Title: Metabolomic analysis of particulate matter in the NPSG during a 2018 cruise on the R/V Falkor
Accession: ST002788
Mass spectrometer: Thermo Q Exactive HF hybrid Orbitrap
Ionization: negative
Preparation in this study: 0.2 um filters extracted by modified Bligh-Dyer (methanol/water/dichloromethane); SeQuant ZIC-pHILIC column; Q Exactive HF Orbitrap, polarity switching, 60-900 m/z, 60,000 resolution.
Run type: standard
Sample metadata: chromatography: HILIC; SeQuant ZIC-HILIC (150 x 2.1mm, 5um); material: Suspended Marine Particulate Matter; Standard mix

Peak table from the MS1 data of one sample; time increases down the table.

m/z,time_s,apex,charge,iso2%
307.140,301,1.1e5,-,-
190.073,301,1.0e5,-,-
102.055,301,9.8e4,-,-
128.034,302,1.0e5,-,-
215.837,303,2.1e5,-,-
155.070,303,1.4e5,-,-
245.139,303,7.2e4,-,-
61.036,304,2.3e5,-,-
188.939,304,1.9e5,-,-
85.998,304,1.7e5,-,-
162.959,304,1.4e5,-,-
77.968,304,1.2e5,-,-
166.956,304,1.2e5,-,-
257.103,304,1.1e5,-,-
391.198,304,1.1e5,-,-
188.905,305,8.4e4,-,-
214.080,305,7.1e4,-,-
117.091,306,1.3e5,-,-
213.073,306,1.2e5,-,-
113.060,306,1.1e5,-,-
227.349,307,1.6e5,-,-
438.808,308,9.2e4,-,-
241.108,308,7.4e4,-,-
219.175,309,4.6e5,-,-
217.836,309,1.3e5,-,-
172.062,309,1.0e5,-,-
137.035,309,1.0e5,-,-
101.023,309,1.0e5,-,-
247.119,309,9.2e4,-,-
89.023,309,8.9e4,-,-
61.002,309,4.7e5,-,-
151.039,309,9.1e4,-,-
61.010,310,1.8e5,-,-
157.015,310,1.1e5,-,-
190.974,310,1.0e5,-,-
315.145,310,8.8e4,-,-
149.994,312,1.6e5,-,-
227.201,312,1.5e5,-,-
65.013,313,5.0e5,-,-
92.024,313,4.4e5,-,-
82.029,313,4.4e5,-,-
68.013,313,4.3e5,-,-
95.024,313,2.5e5,-,-
186.078,313,2.4e5,-,-
124.051,313,2.1e5,-,-
122.035,313,1.9e5,-,-
114.018,313,1.8e5,-,-
61.009,313,1.8e5,-,-
173.082,313,1.7e5,-,-
60.974,313,1.7e5,-,-
275.114,313,1.4e5,-,-
108.056,313,9.6e4,-,-
137.940,315,1.4e5,-,-
96.984,315,1.3e5,-,-
97.040,315,1.1e5,-,-
147.044,315,9.2e4,-,-
113.060,318,1.2e5,-,-
303.145,319,8.8e4,-,-
290.133,319,8.3e4,-,-
65.013,320,4.2e5,-,-
136.051,320,2.9e5,-,-
111.055,320,2.6e5,-,-
335.171,320,1.4e5,-,-
134.046,320,9.6e4,-,-
155.999,320,8.1e4,-,-
241.108,321,1.3e5,-,-
136.076,323,1.2e5,-,-
187.061,323,1.2e5,-,-
75.008,323,1.1e5,-,-
210.078,323,9.0e4,-,-
100.984,324,4.6e5,-,-
118.040,324,2.9e5,-,-
201.113,324,1.1e5,-,-
60.957,325,2.1e5,-,-
347.171,325,1.1e5,-,-
157.051,326,3.0e5,-,-
144.056,326,1.9e5,-,-
146.071,326,1.6e5,-,-
121.028,326,1.3e5,-,-
172.062,326,9.3e4,-,-
190.073,326,8.3e4,-,-
233.103,328,1.2e5,-,-
307.140,328,7.8e4,-,-
111.044,329,9.4e4,-,-
227.129,330,1.0e5,-,-
105.045,331,4.7e5,-,-
130.040,331,3.6e5,-,-
99.019,331,1.3e5,-,-
331.177,331,1.3e5,-,-
96.056,331,1.2e5,-,-
190.974,331,8.4e4,-,-
187.061,331,1.2e5,-,-
227.201,331,8.2e4,-,-
155.070,332,1.4e5,-,-
227.346,333,2.0e5,-,-
135.944,334,2.6e5,-,-
162.959,334,1.3e5,-,-
115.039,334,1.3e5,-,-
78.918,335,1.1e5,-,-
154.086,335,8.9e4,-,-
347.172,336,1.6e5,-,-
101.023,336,8.3e4,-,-
61.010,337,1.8e5,-,-
305.125,337,7.3e4,-,-
271.119,338,1.3e5,-,-
273.098,338,1.1e5,-,-
203.056,338,6.4e4,-,-
238.948,340,1.7e5,-,-
171.102,340,1.7e5,-,-
219.123,340,1.2e5,-,-
60.979,340,1.1e5,-,-
239.140,341,1.3e5,-,-
257.103,341,1.1e5,-,-
185.154,342,1.5e5,-,-
229.108,342,1.3e5,-,-
118.040,344,3.6e5,-,-
144.056,344,1.9e5,-,-
187.062,344,1.6e5,-,-
78.918,344,1.2e5,-,-
61.002,345,2.8e5,-,-
111.044,345,7.4e4,-,-
61.010,346,1.7e5,-,-
363.166,346,6.7e4,-,-
130.040,347,4.9e5,-,-
134.035,347,4.4e5,-,-
157.051,347,3.7e5,-,-
95.024,347,2.0e5,-,-
183.067,347,1.6e5,-,-
149.046,347,1.5e5,-,-
227.201,347,1.3e5,-,-
190.073,347,1.2e5,-,-
191.093,347,1.2e5,-,-
96.984,347,6.7e4,-,-
85.998,349,1.3e5,-,-
213.073,349,1.2e5,-,-
125.035,349,1.2e5,-,-
241.108,349,1.1e5,-,-
121.028,349,1.1e5,-,-
142.962,349,9.8e4,-,-
186.078,350,2.8e5,-,-
66.009,350,2.8e5,-,-
99.019,350,2.1e5,-,-
96.056,350,1.8e5,-,-
60.979,350,1.4e5,-,-
134.071,350,1.4e5,-,-
198.956,350,1.1e5,-,-
216.089,350,8.9e4,-,-
150.030,350,7.9e4,-,-
157.015,351,1.1e5,-,-
172.062,352,1.3e5,-,-
121.040,352,1.3e5,-,-
275.150,353,1.1e5,-,-
278.133,353,7.7e4,-,-
116.024,353,9.1e4,-,-
273.098,354,1.1e5,-,-
82.029,355,5.0e5,-,-
137.035,355,1.9e5,-,-
111.019,355,1.6e5,-,-
108.019,355,1.5e5,-,-
75.008,355,1.5e5,-,-
78.918,355,1.2e5,-,-
227.201,355,1.1e5,-,-
227.128,355,1.1e5,-,-
65.013,356,3.9e5,-,-
161.081,356,3.5e5,-,-
61.009,356,1.7e5,-,-
229.144,356,1.2e5,-,-
93.008,358,1.1e5,-,-
220.179,358,8.5e4,-,-
61.027,359,2.9e5,-,-
257.103,359,1.2e5,-,-
315.145,359,1.1e5,-,-
168.004,359,1.0e5,-,-
303.145,359,9.6e4,-,-
214.080,360,8.7e4,-,-
61.010,361,1.8e5,-,-
198.078,361,1.6e5,-,-
123.055,362,4.6e5,-,-
131.035,362,3.8e5,-,-
150.066,362,3.7e5,-,-
219.124,362,1.3e5,-,-
96.055,362,1.1e5,-,-
101.023,363,1.1e5,-,-
136.076,363,1.0e5,-,-
183.067,363,9.6e4,-,-
60.973,364,1.4e5,-,-
247.119,364,9.3e4,-,-
95.979,365,4.2e5,-,-
87.008,365,2.7e5,-,-
227.344,365,2.0e5,-,-
194.905,365,1.4e5,-,-
198.956,366,9.7e4,-,-
291.145,367,1.8e5,-,-
215.074,367,1.0e5,-,-
137.939,368,9.2e4,-,-
68.013,369,5.0e5,-,-
60.869,369,4.6e5,-,-
65.997,369,4.2e5,-,-
133.051,369,3.2e5,-,-
147.067,369,3.0e5,-,-
99.019,369,2.5e5,-,-
89.023,369,2.3e5,-,-
162.066,369,2.0e5,-,-
96.056,369,1.5e5,-,-
108.056,369,1.4e5,-,-
146.035,369,1.4e5,-,-
116.024,369,9.2e4,-,-
61.027,370,2.5e5,-,-
229.108,370,1.1e5,-,-
171.067,371,4.2e5,-,-
146.071,371,1.8e5,-,-
93.008,371,1.2e5,-,-
141.965,371,8.4e4,-,-
160.051,372,1.0e5,-,-
273.098,373,1.2e5,-,-
315.145,373,1.1e5,-,-
257.103,375,9.7e4,-,-
375.203,375,6.9e4,-,-
61.027,376,2.6e5,-,-
165.019,376,7.5e4,-,-
201.113,377,1.6e5,-,-
82.040,379,4.7e5,-,-
124.051,379,2.7e5,-,-
114.018,379,1.4e5,-,-
239.140,379,1.1e5,-,-
247.119,379,7.8e4,-,-
61.004,381,1.7e5,-,-
203.092,382,2.9e5,-,-
131.035,383,4.6e5,-,-
175.061,383,2.6e5,-,-
122.035,383,2.5e5,-,-
172.062,383,1.8e5,-,-
149.046,383,1.4e5,-,-
83.049,383,9.8e4,-,-
65.013,385,5.1e5,-,-
82.029,385,4.0e5,-,-
111.055,385,3.0e5,-,-
93.008,385,2.2e5,-,-
95.024,385,2.1e5,-,-
114.019,385,1.6e5,-,-
96.055,385,1.4e5,-,-
219.123,385,1.3e5,-,-
108.056,385,1.1e5,-,-
113.060,385,1.1e5,-,-
60.957,386,3.1e5,-,-
227.341,386,1.7e5,-,-
213.073,386,9.7e4,-,-
191.093,386,9.2e4,-,-
61.009,387,1.4e5,-,-
284.268,387,1.2e5,-,-
227.201,387,1.1e5,-,-
347.172,387,9.4e4,-,-
216.089,387,8.2e4,-,-
61.027,388,2.7e5,-,-
190.073,389,1.4e5,-,-
155.070,389,9.5e4,-,-
101.023,390,1.1e5,-,-
117.055,391,8.5e4,-,-
92.024,392,4.9e5,-,-
213.089,392,1.5e5,-,-
108.019,392,1.5e5,-,-
125.035,392,1.4e5,-,-
134.071,392,1.4e5,-,-
160.051,392,1.2e5,-,-
96.008,392,9.7e4,-,-
137.035,392,9.6e4,-,-
241.108,393,1.1e5,-,-
116.024,393,7.3e4,-,-
116.071,394,1.6e5,-,-
178.071,395,1.8e5,-,-
161.046,395,7.6e4,-,-
135.067,395,7.5e4,-,-
229.108,397,1.0e5,-,-
102.055,397,9.4e4,-,-
129.055,398,2.9e5,-,-
75.008,398,1.3e5,-,-
168.004,398,7.1e4,-,-
157.000,398,7.1e4,-,-
135.982,398,6.7e4,-,-
117.091,399,8.1e4,-,-
165.018,400,1.3e5,-,-
219.124,400,1.1e5,-,-
156.015,400,1.0e5,-,-
346.872,400,8.4e4,-,-
134.960,400,2.6e5,-,-
131.090,400,1.2e5,-,-
198.956,402,1.2e5,-,-
61.010,403,1.7e5,-,-
188.077,403,1.4e5,-,-
74.024,404,4.9e5,-,-
61.027,404,2.5e5,-,-
291.145,404,1.3e5,-,-
63.999,404,1.2e5,-,-
151.039,404,1.0e5,-,-
137.940,406,1.5e5,-,-
213.073,406,9.8e4,-,-
215.074,407,8.8e4,-,-
95.024,408,2.2e5,-,-
108.056,408,1.2e5,-,-
284.268,408,1.1e5,-,-
85.998,410,8.5e4,-,-
217.072,411,9.0e4,-,-
114.019,412,2.0e5,-,-
96.056,412,1.2e5,-,-
257.103,412,9.5e4,-,-
60.978,412,1.1e5,-,-
75.008,413,1.2e5,-,-
170.996,413,6.7e4,-,-
60.974,414,1.5e5,-,-
273.098,414,1.4e5,-,-
133.984,415,4.1e5,-,-
60.974,415,1.4e5,-,-
256.947,415,1.1e5,-,-
156.015,415,8.4e4,-,-
284.268,416,9.6e4,-,-
174.974,416,8.1e4,-,-
61.009,417,1.4e5,-,-
84.008,417,1.3e5,-,-
150.016,419,7.5e4,-,-
107.933,420,7.8e4,-,-
60.869,421,5.1e5,-,-
160.051,421,1.6e5,-,-
168.015,422,2.4e5,-,-
157.015,422,1.5e5,-,-
141.965,422,1.0e5,-,-
163.062,423,5.0e5,-,-
159.067,423,4.9e5,-,-
61.017,423,4.8e5,-,-
60.967,423,4.8e5,-,-
186.078,423,4.2e5,-,-
133.051,423,3.8e5,-,-
124.051,423,3.7e5,-,-
175.062,423,3.6e5,-,-
162.067,423,3.2e5,-,-
173.082,423,3.1e5,-,-
95.024,423,3.0e5,-,-
144.056,423,2.9e5,-,-
147.067,423,2.8e5,-,-
93.008,423,2.8e5,-,-
138.066,423,2.6e5,-,-
108.019,423,2.5e5,-,-
146.071,423,2.3e5,-,-
198.078,423,2.2e5,-,-
149.046,423,2.2e5,-,-
96.056,423,2.1e5,-,-
121.040,423,2.0e5,-,-
187.062,423,1.8e5,-,-
146.035,423,1.7e5,-,-
133.040,423,1.6e5,-,-
116.024,423,1.5e5,-,-
184.062,423,1.5e5,-,-
183.067,423,1.4e5,-,-
165.077,423,1.3e5,-,-
158.007,423,1.3e5,-,-
206.034,423,1.1e5,-,-
227.344,423,1.7e5,-,-
119.024,423,1.5e5,-,-
152.970,424,7.2e4,-,-
347.171,425,8.7e4,-,-
122.035,426,4.2e5,-,-
136.051,426,4.1e5,-,-
81.045,426,3.8e5,-,-
110.035,426,3.1e5,-,-
65.997,426,3.1e5,-,-
107.024,426,3.0e5,-,-
189.077,426,2.3e5,-,-
99.019,426,1.7e5,-,-
75.008,426,1.7e5,-,-
202.073,426,1.4e5,-,-
150.030,426,1.3e5,-,-
164.082,426,1.1e5,-,-
136.039,427,1.7e5,-,-
97.040,427,1.7e5,-,-
317.161,427,8.4e4,-,-
293.176,428,1.2e5,-,-
168.004,428,8.2e4,-,-
156.942,429,8.8e4,-,-
61.009,430,1.7e5,-,-
60.979,430,1.4e5,-,-
336.328,431,1.3e5,-,-
157.997,431,1.2e5,-,-
121.028,432,1.6e5,-,-
101.023,432,8.3e4,-,-
141.965,432,8.2e4,-,-
113.060,433,8.4e4,-,-
173.045,433,4.0e5,-,-
146.035,433,9.5e4,-,-
157.000,433,7.9e4,-,-
61.027,434,2.7e5,-,-
213.073,434,1.2e5,-,-
149.994,434,1.2e5,-,-
171.102,434,7.9e4,-,-
201.113,435,1.3e5,-,-
117.091,435,1.1e5,-,-
135.982,435,8.9e4,-,-
123.901,436,3.0e5,-,-
61.036,437,2.3e5,-,-
172.062,437,1.0e5,-,-
60.967,438,4.5e5,-,-
147.048,438,9.7e4,-,-
